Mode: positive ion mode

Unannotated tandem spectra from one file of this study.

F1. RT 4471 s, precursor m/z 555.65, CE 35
545.62 (12.4)
540.86 (10.5)
538.16 (100.0)
510.09 (6.3)
494.34 (9.5)
493.55 (8.2)
480.79 (8.1)
383.40 (6.3)
317.56 (9.6)
295.49 (15.3)
273.60 (21.9)
251.61 (12.4)
229.47 (10.9)
221.05 (12.3)

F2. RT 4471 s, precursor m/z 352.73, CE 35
352.80 (44.5)
347.67 (30.1)
342.86 (28.2)
335.19 (32.8)
334.21 (26.2)
329.67 (100.0)
326.67 (48.4)
325.11 (23.1)
311.89 (24.7)
310.97 (17.0)
309.04 (41.0)
308.18 (29.4)
296.09 (23.4)
295.22 (15.7)

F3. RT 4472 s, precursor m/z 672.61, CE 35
663.58 (24.1)
662.64 (100.0)
660.09 (27.8)
657.68 (51.7)
656.84 (27.9)
656.16 (36.1)
655.25 (29.2)
654.23 (44.8)
628.39 (44.2)
601.76 (21.7)
600.41 (19.2)
598.19 (37.0)
587.92 (28.0)
544.48 (19.2)

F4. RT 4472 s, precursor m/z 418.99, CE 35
418.63 (81.9)
410.32 (27.5)
409.32 (38.2)
406.60 (24.9)
401.32 (79.3)
400.27 (100.0)
392.85 (40.8)
375.96 (40.3)
374.97 (48.0)
358.99 (29.8)
357.80 (32.3)
355.33 (24.5)
348.88 (26.1)
306.42 (26.7)

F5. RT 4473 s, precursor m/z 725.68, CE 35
716.81 (44.9)
715.55 (24.9)
713.30 (69.8)
711.32 (30.0)
710.55 (43.9)
708.55 (91.7)
707.68 (37.1)
706.92 (100.0)
681.29 (22.2)
653.92 (23.9)
650.85 (20.2)
607.42 (19.5)
602.18 (19.6)
451.74 (23.9)

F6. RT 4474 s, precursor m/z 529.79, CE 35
519.96 (76.2)
518.44 (46.8)
517.76 (100.0)
514.45 (39.7)
512.45 (90.3)
511.52 (83.3)
487.19 (80.7)
486.34 (60.4)
485.18 (48.4)
463.95 (67.8)
455.35 (56.7)
409.04 (50.8)
408.06 (46.1)
322.23 (64.7)

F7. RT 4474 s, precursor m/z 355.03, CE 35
354.96 (60.9)
351.94 (15.2)
349.65 (17.1)
346.28 (23.5)
344.58 (44.0)
337.22 (19.7)
336.54 (31.1)
331.94 (28.5)
328.71 (21.7)
326.92 (23.4)
310.92 (43.1)
284.96 (100.0)
282.79 (19.5)
267.01 (23.9)

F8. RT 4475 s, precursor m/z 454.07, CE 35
444.95 (23.2)
438.82 (46.9)
436.09 (20.6)
435.17 (20.5)
410.67 (36.7)
409.62 (37.1)
408.60 (30.6)
393.30 (90.0)
390.14 (23.9)
381.78 (37.8)
363.96 (100.0)
343.70 (24.9)
306.03 (62.4)
287.95 (34.4)

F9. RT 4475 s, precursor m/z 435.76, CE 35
427.02 (98.6)
426.07 (40.1)
418.13 (92.4)
417.24 (46.0)
392.11 (43.1)
391.06 (35.5)
379.22 (44.3)
376.94 (42.8)
363.62 (46.6)
361.93 (54.7)
361.05 (39.4)
347.11 (33.5)
346.04 (100.0)
331.94 (65.0)

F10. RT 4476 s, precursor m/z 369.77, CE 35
369.81 (100.0)
363.69 (28.0)
360.67 (49.4)
357.46 (29.7)
354.28 (47.6)
352.21 (41.6)
351.28 (37.9)
345.86 (31.7)
327.18 (41.6)
326.00 (54.2)
324.90 (41.1)
299.83 (29.2)
297.65 (31.4)
295.20 (38.9)

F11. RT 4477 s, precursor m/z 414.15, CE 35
413.80 (61.8)
407.26 (32.6)
406.00 (31.5)
404.55 (70.0)
397.11 (36.6)
396.27 (94.7)
395.30 (100.0)
388.70 (44.2)
387.80 (36.6)
370.86 (92.3)
369.89 (66.5)
357.66 (67.0)
351.91 (39.4)
339.35 (48.9)

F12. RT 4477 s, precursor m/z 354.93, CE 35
354.91 (63.7)
344.79 (31.5)
337.12 (22.1)
336.21 (14.0)
331.95 (17.6)
328.63 (26.9)
326.77 (18.0)
313.11 (14.4)
312.10 (12.2)
310.97 (26.9)
310.28 (29.2)
284.83 (100.0)
269.07 (12.5)
267.00 (21.3)

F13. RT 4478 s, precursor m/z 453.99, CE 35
410.80 (24.8)
409.78 (27.3)
408.97 (24.4)
408.02 (30.2)
393.28 (62.4)
390.11 (38.3)
381.49 (21.6)
363.80 (86.0)
346.10 (20.5)
306.15 (100.0)
287.85 (45.1)
280.01 (22.0)
276.06 (20.8)
262.02 (43.0)

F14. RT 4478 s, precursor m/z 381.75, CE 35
382.13 (50.4)
381.41 (100.0)
372.04 (55.0)
370.04 (30.8)
364.31 (83.8)
363.17 (77.5)
339.92 (40.0)
338.91 (41.5)
337.97 (67.7)
337.01 (58.0)
325.05 (37.9)
323.30 (35.6)
321.97 (37.5)
307.81 (77.7)

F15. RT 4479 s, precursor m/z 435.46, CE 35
426.86 (71.7)
425.87 (54.0)
418.29 (37.9)
417.34 (89.7)
408.96 (33.2)
394.15 (35.9)
392.31 (30.3)
391.26 (64.3)
376.98 (35.2)
375.42 (31.8)
370.88 (31.2)
362.82 (53.7)
345.93 (100.0)
331.96 (36.5)

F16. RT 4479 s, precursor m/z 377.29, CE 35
374.81 (22.7)
368.68 (27.2)
367.71 (34.0)
359.18 (38.2)
350.80 (38.4)
348.88 (20.9)
335.08 (23.6)
333.89 (87.2)
332.98 (100.0)
332.06 (21.2)
318.42 (33.3)
305.89 (48.7)
303.93 (27.9)
289.88 (25.8)

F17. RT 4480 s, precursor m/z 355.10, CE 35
354.84 (82.5)
349.46 (21.9)
345.94 (33.6)
344.78 (46.9)
336.99 (40.6)
331.96 (32.7)
328.19 (19.0)
326.91 (34.4)
311.01 (45.8)
290.98 (17.0)
285.10 (100.0)
282.98 (25.0)
266.98 (44.0)
207.12 (27.7)

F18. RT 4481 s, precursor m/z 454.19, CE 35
453.82 (27.5)
438.84 (36.2)
436.13 (30.7)
425.84 (24.3)
409.84 (30.0)
389.73 (27.0)
381.69 (23.3)
380.93 (21.7)
363.78 (100.0)
343.52 (21.5)
318.08 (24.6)
305.86 (80.7)
288.11 (46.1)
262.13 (23.3)

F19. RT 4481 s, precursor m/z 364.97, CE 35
364.93 (85.9)
355.86 (42.6)
354.66 (42.1)
352.63 (50.7)
350.48 (37.5)
349.71 (38.2)
347.11 (55.5)
346.31 (52.6)
321.99 (81.8)
320.98 (100.0)
319.95 (37.2)
309.04 (37.9)
305.99 (39.0)
290.76 (56.1)

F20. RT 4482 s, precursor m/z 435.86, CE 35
435.53 (51.5)
427.55 (29.0)
426.81 (87.4)
420.17 (24.5)
418.18 (59.0)
417.27 (42.4)
412.50 (22.3)
391.90 (28.9)
391.02 (25.4)
376.88 (25.0)
363.22 (46.3)
362.08 (33.9)
345.86 (100.0)
331.78 (31.7)

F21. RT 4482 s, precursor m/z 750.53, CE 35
737.98 (22.8)
732.87 (48.8)
665.41 (100.0)
661.49 (36.4)
622.01 (26.8)
565.32 (32.2)
485.34 (47.3)
475.33 (48.2)
468.30 (25.7)
467.24 (34.8)
450.31 (14.7)
440.34 (17.6)
422.27 (20.7)
353.11 (20.3)

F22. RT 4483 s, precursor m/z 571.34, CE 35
453.28 (2.9)
402.30 (4.2)
397.30 (3.3)
371.24 (100.0)
331.16 (4.5)
324.30 (6.4)
284.25 (2.7)
202.04 (12.0)

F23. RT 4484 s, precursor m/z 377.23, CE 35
376.94 (37.2)
367.74 (40.1)
365.76 (25.9)
364.86 (22.1)
360.28 (27.2)
358.60 (24.9)
353.90 (23.5)
350.03 (25.0)
348.77 (27.2)
333.87 (79.5)
333.03 (100.0)
331.72 (28.5)
320.94 (27.6)
305.89 (48.9)

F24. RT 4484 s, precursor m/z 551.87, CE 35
543.11 (11.4)
540.86 (25.7)
539.36 (20.5)
537.20 (8.6)
535.66 (17.2)
534.42 (25.6)
533.53 (31.4)
508.97 (8.9)
508.17 (13.4)
409.05 (9.1)
408.17 (34.5)
404.19 (14.5)
403.36 (10.7)
374.38 (100.0)

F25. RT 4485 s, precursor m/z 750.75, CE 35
733.05 (43.9)
665.47 (100.0)
661.48 (44.4)
622.04 (27.9)
565.41 (35.1)
508.31 (15.0)
485.34 (47.1)
475.41 (46.8)
468.38 (31.8)
467.19 (36.8)
440.27 (17.4)
422.22 (14.6)
354.14 (18.0)
353.18 (16.4)

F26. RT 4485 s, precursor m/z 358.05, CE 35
357.76 (100.0)
352.18 (35.6)
347.77 (28.4)
346.55 (20.0)
340.12 (43.0)
334.77 (31.6)
331.84 (14.2)
317.00 (19.6)
315.24 (23.5)
313.98 (44.7)
301.37 (19.6)
298.95 (20.0)
286.00 (22.4)
283.46 (21.6)

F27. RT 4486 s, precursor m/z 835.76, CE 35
661.55 (71.2)
656.41 (43.6)
655.49 (69.8)
639.37 (47.7)
638.49 (100.0)
637.37 (40.1)
620.39 (38.8)
592.34 (31.2)
541.39 (29.7)
524.31 (31.9)
507.31 (31.4)
475.41 (51.0)
410.39 (56.4)
341.33 (65.5)

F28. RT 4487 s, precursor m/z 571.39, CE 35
453.20 (2.8)
402.39 (4.1)
397.22 (3.4)
371.27 (100.0)
331.21 (3.9)
324.38 (6.8)
284.25 (2.4)
202.18 (12.8)

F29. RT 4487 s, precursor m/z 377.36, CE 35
367.90 (26.2)
366.63 (19.0)
360.24 (55.0)
358.92 (51.4)
351.92 (22.4)
348.95 (23.0)
333.80 (87.6)
332.98 (100.0)
331.73 (34.2)
321.17 (24.1)
305.88 (36.3)
304.71 (21.9)
302.44 (19.2)
289.88 (21.4)

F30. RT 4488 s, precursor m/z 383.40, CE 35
383.79 (73.9)
383.07 (56.9)
374.73 (39.5)
365.06 (68.6)
356.16 (27.2)
339.92 (35.1)
338.98 (52.9)
324.86 (27.7)
321.14 (30.0)
319.12 (34.8)
309.06 (100.0)
234.83 (31.9)
229.03 (27.5)
118.92 (26.2)

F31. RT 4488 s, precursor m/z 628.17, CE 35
618.70 (33.9)
616.92 (100.0)
615.68 (42.5)
614.43 (40.2)
611.51 (48.5)
610.55 (30.7)
609.67 (88.1)
584.36 (55.7)
583.35 (32.7)
570.07 (35.9)
568.87 (24.8)
568.12 (22.6)
553.75 (71.2)
484.31 (22.1)

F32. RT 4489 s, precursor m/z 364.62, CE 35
364.98 (31.2)
352.15 (26.6)
347.28 (48.6)
346.39 (26.8)
345.74 (24.6)
340.84 (25.1)
336.98 (30.2)
322.12 (25.7)
320.93 (64.1)
319.97 (100.0)
303.85 (27.1)
302.00 (25.1)
299.78 (28.6)
290.82 (33.9)

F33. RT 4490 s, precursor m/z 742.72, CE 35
724.64 (21.4)
656.83 (63.3)
625.31 (15.7)
613.42 (19.2)
556.70 (21.8)
486.34 (17.9)
485.23 (25.0)
468.36 (20.6)
467.46 (24.3)
458.31 (35.8)
457.43 (100.0)
441.37 (24.6)
440.33 (34.3)
422.31 (16.6)

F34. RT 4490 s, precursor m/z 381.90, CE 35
381.98 (36.7)
378.84 (25.7)
370.04 (41.5)
364.16 (71.6)
340.06 (25.2)
338.02 (25.3)
337.17 (43.5)
324.94 (24.7)
324.01 (22.2)
322.54 (36.1)
309.46 (25.3)
307.83 (100.0)
293.99 (26.9)
291.95 (23.6)

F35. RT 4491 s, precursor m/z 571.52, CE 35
453.30 (3.0)
402.28 (4.6)
397.35 (3.1)
371.27 (100.0)
331.22 (4.0)
324.31 (6.3)
284.08 (3.0)
202.15 (16.7)

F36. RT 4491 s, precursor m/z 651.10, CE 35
651.04 (19.9)
641.63 (24.0)
640.62 (28.5)
638.29 (19.6)
636.99 (27.7)
635.67 (21.7)
634.59 (55.5)
633.37 (100.0)
632.44 (81.7)
606.40 (84.5)
587.81 (20.2)
586.88 (21.2)
502.05 (19.8)
363.34 (39.6)

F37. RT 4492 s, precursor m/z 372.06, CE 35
371.78 (100.0)
368.92 (16.7)
364.91 (18.7)
362.70 (59.5)
357.18 (24.7)
354.13 (28.3)
353.14 (20.7)
348.03 (20.6)
345.65 (16.9)
344.72 (24.9)
328.96 (24.2)
328.02 (35.9)
326.89 (27.2)
311.94 (18.0)

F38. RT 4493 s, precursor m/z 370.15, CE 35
369.99 (82.1)
367.29 (33.1)
364.43 (57.9)
360.75 (50.4)
359.69 (41.1)
358.51 (52.5)
352.06 (77.1)
343.03 (44.3)
327.05 (33.3)
326.10 (92.5)
325.03 (51.2)
316.63 (37.8)
313.45 (33.3)
295.71 (100.0)

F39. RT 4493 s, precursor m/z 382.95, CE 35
382.95 (99.0)
377.50 (46.1)
373.02 (46.7)
371.32 (57.7)
365.21 (77.5)
356.72 (45.3)
338.98 (80.1)
338.10 (52.0)
318.89 (59.2)
309.20 (100.0)
308.18 (65.9)
234.96 (60.0)
228.69 (48.9)
118.91 (71.0)

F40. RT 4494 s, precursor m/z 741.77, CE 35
726.36 (11.1)
723.69 (24.3)
656.36 (46.3)
613.04 (16.4)
556.49 (18.1)
485.29 (26.9)
468.35 (15.1)
467.44 (22.5)
457.37 (100.0)
450.18 (9.0)
440.35 (36.2)
422.33 (10.5)
388.43 (12.7)
353.19 (10.0)

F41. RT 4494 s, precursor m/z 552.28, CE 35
543.51 (13.0)
542.71 (15.1)
539.97 (13.4)
536.83 (29.4)
535.44 (13.3)
534.43 (38.5)
533.33 (16.6)
509.27 (51.1)
508.04 (13.1)
477.57 (14.9)
408.18 (78.6)
404.12 (100.0)
403.43 (10.3)
374.55 (33.9)

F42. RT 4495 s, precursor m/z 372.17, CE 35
371.81 (79.8)
363.49 (27.9)
362.69 (100.0)
360.90 (20.6)
356.23 (23.4)
354.20 (58.2)
353.31 (23.9)
348.51 (18.4)
346.83 (20.1)
344.64 (33.5)
330.99 (24.9)
328.16 (29.6)
327.31 (29.8)
312.08 (22.7)

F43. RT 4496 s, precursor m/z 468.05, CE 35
467.84 (4.0)
458.63 (3.8)
452.86 (3.4)
450.30 (13.3)
449.68 (4.6)
423.98 (5.4)
408.22 (76.0)
390.03 (6.6)
377.79 (13.9)
320.05 (100.0)
301.83 (10.2)
241.96 (6.9)
187.84 (4.5)
173.90 (4.8)

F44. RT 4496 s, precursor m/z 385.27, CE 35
379.55 (29.8)
375.90 (31.9)
371.26 (37.0)
368.24 (61.5)
367.07 (100.0)
359.89 (34.7)
359.05 (32.9)
343.14 (33.2)
341.11 (54.2)
328.65 (33.6)
326.55 (29.8)
319.50 (40.9)
315.02 (29.4)
310.46 (30.5)

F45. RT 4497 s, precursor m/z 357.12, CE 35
356.73 (100.0)
353.81 (22.8)
351.66 (19.3)
347.81 (15.9)
345.05 (18.6)
339.02 (30.8)
334.97 (15.4)
333.90 (15.3)
331.88 (18.1)
330.01 (18.8)
329.15 (17.4)
314.01 (18.9)
313.14 (39.5)
300.94 (16.6)

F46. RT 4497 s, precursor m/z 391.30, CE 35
383.45 (25.8)
382.51 (31.7)
381.72 (46.5)
378.98 (46.0)
376.66 (30.4)
373.10 (33.5)
364.66 (26.3)
362.88 (34.8)
347.94 (44.9)
347.04 (100.0)
335.10 (74.6)
334.00 (36.5)
320.08 (40.1)
302.88 (31.6)

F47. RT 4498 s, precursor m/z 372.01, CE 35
371.81 (100.0)
369.17 (35.7)
365.61 (27.1)
362.92 (58.7)
358.04 (30.0)
356.97 (34.1)
354.22 (45.6)
353.52 (42.0)
347.12 (28.7)
344.21 (28.9)
328.00 (54.0)
327.01 (38.7)
316.05 (26.7)
312.13 (27.5)

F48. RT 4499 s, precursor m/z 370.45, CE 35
370.81 (94.0)
366.96 (37.0)
365.45 (40.7)
363.71 (32.8)
361.02 (72.5)
353.51 (38.5)
351.94 (100.0)
342.97 (33.4)
341.97 (40.5)
329.06 (33.7)
327.02 (42.7)
326.11 (77.0)
314.17 (32.3)
310.35 (38.5)

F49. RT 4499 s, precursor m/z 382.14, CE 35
376.65 (50.1)
373.85 (36.9)
373.20 (39.1)
371.93 (31.8)
364.21 (68.0)
363.25 (40.9)
340.39 (42.1)
338.94 (64.1)
337.98 (78.5)
323.55 (38.6)
317.24 (40.5)
309.90 (61.3)
307.61 (100.0)
233.62 (32.4)

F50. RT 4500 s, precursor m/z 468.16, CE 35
458.88 (6.1)
452.80 (4.9)
450.11 (12.9)
423.88 (4.5)
408.16 (60.1)
393.97 (3.7)
390.02 (4.3)
377.87 (12.6)
324.07 (3.9)
320.05 (100.0)
301.99 (11.0)
259.97 (3.8)
241.87 (8.1)
187.95 (3.8)

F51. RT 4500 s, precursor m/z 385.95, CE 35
386.17 (90.8)
382.93 (46.2)
377.46 (57.4)
376.57 (98.5)
374.07 (59.7)
371.33 (59.9)
370.45 (58.4)
368.06 (87.7)
367.23 (100.0)
360.10 (53.1)
342.08 (71.8)
341.07 (74.1)
329.07 (60.8)
326.97 (53.8)

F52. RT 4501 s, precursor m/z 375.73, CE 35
375.98 (51.7)
366.60 (28.0)
361.05 (23.4)
357.18 (36.0)
352.80 (22.5)
349.95 (36.9)
348.88 (38.2)
347.87 (32.6)
332.97 (48.9)
331.82 (100.0)
330.87 (53.8)
319.06 (25.0)
301.32 (27.5)
246.97 (28.4)

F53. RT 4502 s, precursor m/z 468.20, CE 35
467.90 (6.4)
452.94 (4.6)
450.06 (16.7)
423.04 (3.8)
408.31 (55.2)
407.66 (3.9)
390.05 (5.3)
377.96 (18.1)
320.01 (100.0)
301.89 (14.5)
241.82 (7.4)
233.71 (4.2)
187.84 (4.4)
173.89 (4.9)

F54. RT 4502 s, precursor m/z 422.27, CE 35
420.01 (7.1)
412.91 (36.6)
404.35 (16.7)
403.54 (11.1)
396.71 (5.8)
393.80 (5.9)
379.19 (9.3)
378.02 (11.2)
362.77 (15.1)
349.49 (32.9)
348.05 (10.9)
332.88 (15.9)
331.87 (100.0)
318.03 (25.5)

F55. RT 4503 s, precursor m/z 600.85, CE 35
600.77 (41.0)
591.65 (36.7)
588.29 (37.3)
587.50 (55.8)
585.96 (30.5)
582.43 (100.0)
560.67 (26.1)
557.36 (40.3)
556.30 (45.4)
540.06 (36.3)
534.04 (31.0)
492.31 (28.3)
487.12 (30.5)
434.56 (27.3)

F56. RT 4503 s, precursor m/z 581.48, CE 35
572.39 (35.7)
571.66 (29.7)
570.68 (25.9)
570.02 (23.8)
569.23 (31.1)
564.65 (39.9)
563.46 (100.0)
536.82 (27.1)
522.71 (32.8)
521.16 (53.9)
520.46 (27.1)
508.88 (50.5)
507.19 (25.3)
433.22 (31.5)

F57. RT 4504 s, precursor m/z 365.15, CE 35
365.12 (90.2)
355.77 (52.0)
354.09 (38.6)
352.85 (34.4)
350.28 (57.9)
347.36 (93.6)
346.53 (66.3)
339.62 (49.3)
338.62 (32.7)
322.87 (51.9)
321.89 (88.7)
321.01 (100.0)
319.83 (38.9)
294.11 (49.0)

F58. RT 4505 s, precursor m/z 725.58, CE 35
716.50 (22.8)
715.80 (32.5)
713.48 (30.8)
710.75 (61.1)
709.83 (45.1)
708.68 (38.6)
707.28 (100.0)
663.02 (20.1)
661.85 (20.9)
656.84 (29.1)
654.54 (27.2)
649.41 (16.8)
633.32 (18.5)
511.39 (18.0)

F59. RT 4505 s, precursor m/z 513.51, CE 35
504.57 (30.4)
502.84 (100.0)
501.70 (23.6)
496.32 (23.6)
495.24 (52.2)
471.92 (21.6)
468.55 (45.7)
457.35 (19.3)
454.05 (34.9)
449.13 (19.7)
448.45 (37.5)
441.79 (20.8)
440.12 (25.5)
439.20 (28.5)

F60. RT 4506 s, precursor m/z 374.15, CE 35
374.00 (64.2)
364.87 (36.7)
363.96 (47.1)
363.24 (28.0)
359.00 (30.2)
356.22 (78.1)
347.93 (27.4)
333.15 (27.5)
330.98 (27.0)
330.09 (54.0)
329.30 (33.6)
318.18 (39.5)
300.05 (100.0)
248.05 (30.1)

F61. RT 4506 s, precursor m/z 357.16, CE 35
356.81 (100.0)
347.81 (32.7)
346.94 (21.8)
339.07 (55.6)
333.73 (34.5)
331.18 (23.7)
330.13 (19.1)
328.81 (20.0)
316.87 (17.6)
316.06 (31.6)
313.94 (18.1)
312.89 (40.0)
286.99 (26.1)
230.06 (19.3)

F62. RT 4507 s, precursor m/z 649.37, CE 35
640.63 (29.3)
639.04 (85.9)
638.30 (31.8)
637.48 (40.0)
636.74 (60.0)
634.90 (40.0)
633.59 (26.1)
631.28 (100.0)
630.59 (44.3)
629.38 (46.6)
587.55 (28.3)
565.03 (25.9)
503.08 (23.7)
477.34 (23.3)

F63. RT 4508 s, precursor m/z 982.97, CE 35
968.06 (42.6)
965.57 (70.1)
964.17 (69.8)
910.63 (50.7)
907.70 (61.7)
903.18 (37.1)
899.88 (40.5)
896.08 (86.3)
893.50 (55.1)
870.43 (59.3)
823.69 (100.0)
806.70 (43.3)
740.64 (36.9)
529.45 (50.8)

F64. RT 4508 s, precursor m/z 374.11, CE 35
373.83 (97.3)
371.42 (49.5)
364.69 (36.9)
363.73 (30.2)
362.42 (22.4)
356.14 (49.7)
355.16 (27.8)
350.82 (21.4)
346.26 (26.2)
331.97 (21.9)
330.96 (21.5)
330.11 (42.4)
318.00 (31.2)
300.10 (100.0)

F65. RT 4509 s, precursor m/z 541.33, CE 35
541.68 (14.6)
532.55 (23.9)
531.85 (25.6)
528.07 (19.7)
525.80 (26.4)
524.31 (21.4)
523.35 (100.0)
522.69 (35.0)
521.69 (13.3)
497.18 (22.7)
484.34 (13.6)
467.85 (22.5)
354.30 (17.4)
215.17 (13.2)

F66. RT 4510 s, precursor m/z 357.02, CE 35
356.77 (100.0)
354.26 (22.9)
351.78 (18.0)
350.56 (17.7)
345.14 (17.0)
339.19 (18.4)
338.44 (20.4)
333.76 (17.8)
330.86 (18.0)
314.89 (17.1)
313.07 (33.2)
312.38 (16.7)
287.05 (15.7)
283.90 (24.5)

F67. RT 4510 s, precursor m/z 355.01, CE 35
354.95 (84.9)
352.11 (28.7)
345.83 (37.2)
344.87 (66.3)
342.78 (37.4)
337.07 (63.9)
331.82 (63.9)
328.66 (42.5)
326.94 (41.5)
313.94 (31.5)
310.91 (87.0)
284.98 (100.0)
282.79 (35.3)
266.96 (32.7)

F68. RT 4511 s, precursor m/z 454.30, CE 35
454.13 (31.5)
444.48 (16.1)
438.87 (23.7)
436.97 (17.4)
436.09 (29.5)
409.98 (29.8)
409.05 (22.9)
390.20 (15.7)
381.73 (27.5)
380.02 (16.6)
364.82 (14.0)
363.77 (100.0)
306.11 (38.9)
287.99 (18.1)

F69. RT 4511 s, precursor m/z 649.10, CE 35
639.72 (86.1)
638.90 (41.7)
636.49 (32.7)
635.28 (29.0)
633.79 (96.0)
631.49 (100.0)
630.46 (72.5)
606.37 (31.5)
604.86 (43.0)
590.46 (29.4)
587.40 (23.8)
577.31 (22.7)
568.16 (33.8)
530.88 (23.5)

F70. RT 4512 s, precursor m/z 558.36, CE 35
541.22 (100.0)
479.34 (21.4)
435.32 (37.4)
391.27 (22.3)
347.24 (31.4)
303.21 (23.9)
259.08 (10.9)
215.07 (33.3)

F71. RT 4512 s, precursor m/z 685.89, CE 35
676.75 (59.5)
675.75 (46.8)
674.19 (29.1)
673.24 (100.0)
670.99 (82.5)
670.12 (55.3)
668.38 (49.0)
667.56 (25.6)
666.95 (45.7)
642.22 (24.1)
641.09 (29.4)
613.37 (44.0)
599.77 (33.8)
569.76 (23.9)

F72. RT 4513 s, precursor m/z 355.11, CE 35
354.88 (100.0)
349.51 (29.8)
345.81 (36.4)
344.69 (74.2)
337.16 (43.9)
331.89 (54.3)
328.64 (41.0)
327.89 (27.5)
326.95 (29.9)
313.98 (38.1)
310.88 (69.8)
284.94 (90.8)
266.99 (33.5)
264.81 (25.8)

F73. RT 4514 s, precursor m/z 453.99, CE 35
436.23 (16.4)
410.29 (14.9)
408.22 (46.5)
390.03 (26.7)
380.99 (12.3)
363.89 (29.8)
346.24 (15.0)
318.01 (12.5)
305.98 (100.0)
288.14 (38.3)
280.00 (19.6)
276.03 (15.3)
261.98 (35.7)
242.01 (16.8)

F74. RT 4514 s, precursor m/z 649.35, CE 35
640.10 (7.9)
637.47 (100.0)
636.32 (10.8)
635.44 (34.1)
634.25 (7.3)
631.49 (13.7)
630.69 (20.4)
587.57 (12.1)
578.93 (48.3)
575.41 (17.1)
558.40 (10.5)
535.41 (11.5)
462.21 (22.2)
349.26 (21.9)

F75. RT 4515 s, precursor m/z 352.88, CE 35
352.86 (45.9)
349.52 (20.0)
347.74 (35.5)
343.63 (20.4)
342.61 (30.4)
334.50 (42.4)
329.99 (100.0)
326.89 (33.1)
311.87 (26.4)
311.06 (30.9)
309.04 (54.1)
296.91 (19.7)
296.08 (19.0)
292.65 (24.1)

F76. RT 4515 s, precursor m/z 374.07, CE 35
373.95 (88.0)
370.78 (50.5)
369.39 (48.8)
365.79 (49.2)
364.90 (57.8)
363.71 (70.5)
356.90 (40.8)
356.27 (54.6)
355.46 (61.6)
347.00 (63.2)
331.07 (84.3)
329.84 (54.5)
317.90 (44.5)
300.17 (100.0)

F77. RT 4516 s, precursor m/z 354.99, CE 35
354.96 (100.0)
345.56 (25.4)
344.74 (36.1)
343.09 (20.1)
337.17 (51.5)
336.23 (20.5)
331.82 (57.6)
326.88 (31.0)
312.91 (22.4)
310.90 (74.6)
310.21 (23.6)
285.03 (72.3)
282.81 (19.7)
267.03 (20.2)

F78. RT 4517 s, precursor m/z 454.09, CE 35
436.19 (14.5)
409.94 (9.6)
408.91 (9.7)
408.09 (14.3)
390.04 (27.7)
363.81 (20.7)
346.16 (12.7)
305.94 (100.0)
288.05 (48.4)
280.06 (17.3)
276.25 (9.9)
261.99 (35.5)
260.04 (8.8)
241.98 (14.8)

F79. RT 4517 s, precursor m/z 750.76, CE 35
733.08 (34.1)
665.55 (100.0)
661.53 (50.9)
621.97 (26.6)
565.41 (47.6)
508.45 (17.6)
485.29 (56.4)
475.46 (69.2)
468.30 (26.4)
467.33 (40.8)
440.39 (21.1)
422.26 (17.2)
354.21 (16.7)
353.25 (30.6)

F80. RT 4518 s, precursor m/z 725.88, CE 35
717.04 (25.3)
715.95 (60.9)
715.02 (61.6)
713.80 (100.0)
712.75 (82.0)
711.95 (44.6)
710.32 (38.3)
708.33 (54.2)
707.45 (87.5)
706.42 (64.2)
682.99 (23.8)
658.63 (24.5)
653.45 (28.0)
652.42 (94.8)

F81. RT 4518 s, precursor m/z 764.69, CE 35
746.92 (48.2)
689.45 (56.1)
679.43 (100.0)
636.08 (40.3)
579.53 (67.1)
522.37 (24.6)
503.41 (42.7)
485.32 (77.4)
468.21 (41.2)
467.34 (44.0)
440.42 (23.0)
422.31 (29.2)
354.23 (23.3)
353.22 (33.8)

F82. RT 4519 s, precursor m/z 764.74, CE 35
746.94 (30.4)
689.54 (62.6)
680.10 (31.6)
679.46 (100.0)
636.07 (43.5)
579.59 (63.5)
503.44 (36.6)
485.30 (80.1)
468.28 (50.7)
467.28 (40.9)
440.36 (27.7)
422.36 (29.2)
354.29 (34.1)
353.15 (29.9)

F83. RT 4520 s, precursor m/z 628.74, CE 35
618.83 (47.2)
616.61 (30.7)
612.67 (55.3)
611.58 (21.3)
610.70 (57.1)
586.24 (38.7)
570.08 (27.1)
568.94 (21.4)
564.54 (19.4)
559.49 (18.9)
540.54 (25.4)
488.36 (21.4)
412.20 (19.0)
288.34 (100.0)

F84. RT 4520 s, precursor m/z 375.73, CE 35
375.91 (63.1)
367.75 (27.0)
366.54 (26.0)
365.37 (31.9)
361.10 (27.8)
358.07 (72.2)
357.19 (57.3)
348.12 (29.6)
333.11 (72.0)
331.95 (100.0)
330.87 (50.3)
301.27 (31.9)
264.67 (47.2)
246.87 (37.6)

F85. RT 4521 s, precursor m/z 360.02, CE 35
359.99 (100.0)
357.13 (22.7)
354.85 (27.2)
350.89 (33.1)
345.85 (20.0)
341.97 (58.9)
341.29 (27.6)
333.07 (20.4)
332.09 (22.0)
318.92 (24.8)
316.92 (36.1)
315.93 (36.2)
288.00 (17.4)
285.84 (20.7)

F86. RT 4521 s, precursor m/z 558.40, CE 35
541.21 (100.0)
479.32 (19.6)
435.33 (34.9)
391.35 (22.0)
347.18 (27.0)
303.26 (21.0)
259.18 (10.5)
215.02 (29.2)

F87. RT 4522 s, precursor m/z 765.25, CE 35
747.59 (21.4)
746.87 (18.8)
689.48 (37.9)
679.69 (100.0)
636.19 (27.1)
579.65 (46.5)
503.43 (33.1)
485.35 (57.1)
468.27 (35.9)
467.32 (29.3)
440.35 (16.3)
422.38 (17.6)
354.18 (19.1)
353.18 (22.1)

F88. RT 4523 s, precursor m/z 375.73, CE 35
375.77 (90.7)
365.75 (37.4)
363.91 (53.0)
358.04 (62.7)
356.99 (84.8)
351.85 (34.0)
348.83 (37.1)
333.32 (59.2)
332.69 (35.9)
331.91 (100.0)
330.86 (98.1)
318.29 (39.8)
304.01 (38.6)
248.15 (32.7)

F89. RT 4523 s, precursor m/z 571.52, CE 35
559.59 (3.0)
555.63 (2.7)
554.67 (2.9)
553.44 (5.5)
508.67 (2.5)
453.20 (3.1)
402.25 (9.6)
397.33 (3.2)
371.19 (91.7)
331.22 (4.6)
324.27 (5.6)
284.06 (10.0)
228.08 (2.8)
202.04 (100.0)

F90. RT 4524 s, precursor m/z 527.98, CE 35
517.59 (28.3)
516.42 (100.0)
514.05 (37.2)
512.37 (37.3)
511.24 (28.0)
510.30 (45.9)
485.25 (45.6)
455.58 (53.9)
448.31 (54.2)
446.92 (85.3)
438.05 (26.8)
408.28 (49.8)
382.62 (29.9)
336.45 (79.9)

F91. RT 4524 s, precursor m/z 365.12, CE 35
365.06 (84.4)
361.94 (39.7)
354.90 (26.4)
353.09 (42.2)
347.06 (65.9)
346.41 (32.2)
338.72 (39.8)
337.84 (29.2)
336.97 (36.4)
321.95 (66.3)
320.91 (100.0)
294.88 (27.8)
277.93 (33.4)
276.91 (45.8)
